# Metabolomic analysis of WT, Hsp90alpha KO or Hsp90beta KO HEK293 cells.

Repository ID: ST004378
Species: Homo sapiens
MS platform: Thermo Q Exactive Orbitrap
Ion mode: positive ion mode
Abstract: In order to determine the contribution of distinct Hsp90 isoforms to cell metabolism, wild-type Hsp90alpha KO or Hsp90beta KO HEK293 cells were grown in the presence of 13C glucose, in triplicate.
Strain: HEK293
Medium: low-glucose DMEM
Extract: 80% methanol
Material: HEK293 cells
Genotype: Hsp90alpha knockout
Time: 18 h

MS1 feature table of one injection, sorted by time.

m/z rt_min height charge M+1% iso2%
92.061 9.78 9.9e4 - - -
100.483 9.78 6.0e4 - - -
326.237 9.78 5.9e4 - - -
73.515 9.78 4.9e4 - - -
405.208 9.78 4.4e4 - - -
343.164 9.80 3.6e5 - - -
168.077 9.80 1.8e5 - - -
176.040 9.80 1.7e5 - - -
462.179 9.80 1.4e5 - - -
210.089 9.80 4.5e4 - - -
170.032 9.82 3.5e5 - - -
113.215 9.82 3.4e5 - - -
318.097 9.82 2.4e5 - - -
284.135 9.82 2.3e5 - - -
309.128 9.82 2.2e5 - - -
344.133 9.82 1.8e5 - - -
367.065 9.82 1.6e5 - - -
134.091 9.82 1.5e5 - - -
405.961 9.82 1.5e5 - - -
128.070 9.82 1.3e5 - - -
130.063 9.82 1.2e5 - - -
136.089 9.82 1.1e5 - - -
109.621 9.82 1.1e5 - - -
212.185 9.82 1.0e5 - - -
131.082 9.84 3.4e5 - - -
380.151 9.84 3.1e5 - - -
350.153 9.84 2.5e5 - - -
230.044 9.84 2.4e5 - - -
103.633 9.84 2.3e5 - - -
174.063 9.84 2.1e5 - - -
194.033 9.84 1.8e5 - - -
82.052 9.84 1.6e5 - - -
140.739 9.84 1.6e5 - - -
274.070 9.84 1.4e5 - - -
305.069 9.84 1.2e5 - - -
204.097 9.84 1.2e5 - - -
287.028 9.84 5.3e4 - - -
305.172 9.84 3.9e4 - - -
132.089 9.86 2.2e5 - - -
72.055 9.86 1.7e5 - - -
124.189 9.86 1.7e5 - - -
333.127 9.86 1.5e5 - - -
372.135 9.86 1.3e5 - - -
272.017 9.86 1.2e5 - - -
142.948 9.86 1.1e5 - - -
331.054 9.86 1.1e5 - - -
214.067 9.86 1.0e5 - - -
97.076 9.86 1.0e5 - - -
187.265 9.86 1.0e5 - - -
162.112 9.86 9.4e4 - - -
508.402 9.86 8.5e4 - - -
120.056 9.86 8.5e4 - - -
329.218 9.86 8.2e4 - - -
95.218 9.86 3.9e4 - - -
131.118 9.88 2.7e5 - - -
234.077 9.88 2.7e5 - - -
171.112 9.88 2.2e5 - - -
226.079 9.88 1.5e5 - - -
202.180 9.88 1.5e5 - - -
143.081 9.88 1.1e5 - - -
98.122 9.88 8.8e4 - - -
277.161 9.88 7.2e4 - - -
437.132 9.88 4.2e4 - - -
127.557 9.88 3.8e4 - - -
209.072 9.88 3.6e4 - - -
267.032 9.90 3.4e5 - - -
262.128 9.90 2.6e5 - - -
311.145 9.90 1.6e5 - - -
440.142 9.90 9.6e4 - - -
285.060 9.90 8.5e4 - - -
164.091 9.90 8.5e4 - - -
366.070 9.90 8.1e4 - - -
386.089 9.90 7.1e4 - - -
400.108 9.90 6.3e4 - - -
279.118 9.90 6.3e4 - - -
144.138 9.90 6.2e4 - - -
303.042 9.90 3.8e4 - - -
274.012 9.90 3.7e4 - - -
130.086 9.92 2.1e5 - - -
111.055 9.92 1.4e5 - - -
138.066 9.92 1.2e5 - - -
251.054 9.92 1.2e5 - - -
213.098 9.92 1.1e5 - - -
116.143 9.92 1.0e5 - - -
215.157 9.92 9.7e4 - - -
194.084 9.92 9.2e4 - - -
429.157 9.92 6.3e4 - - -
211.098 9.92 6.1e4 - - -
229.227 9.92 5.7e4 - - -
191.164 9.92 5.6e4 - - -
240.084 9.92 5.6e4 - - -
228.831 9.92 4.6e4 - - -
366.115 9.94 3.4e5 - - -
165.051 9.94 3.2e5 - - -
196.064 9.94 2.0e5 - - -
153.991 9.94 1.8e5 - - -
334.125 9.94 1.5e5 - - -
356.107 9.94 1.4e5 - - -
377.202 9.94 1.2e5 - - -
350.087 9.94 1.0e5 - - -
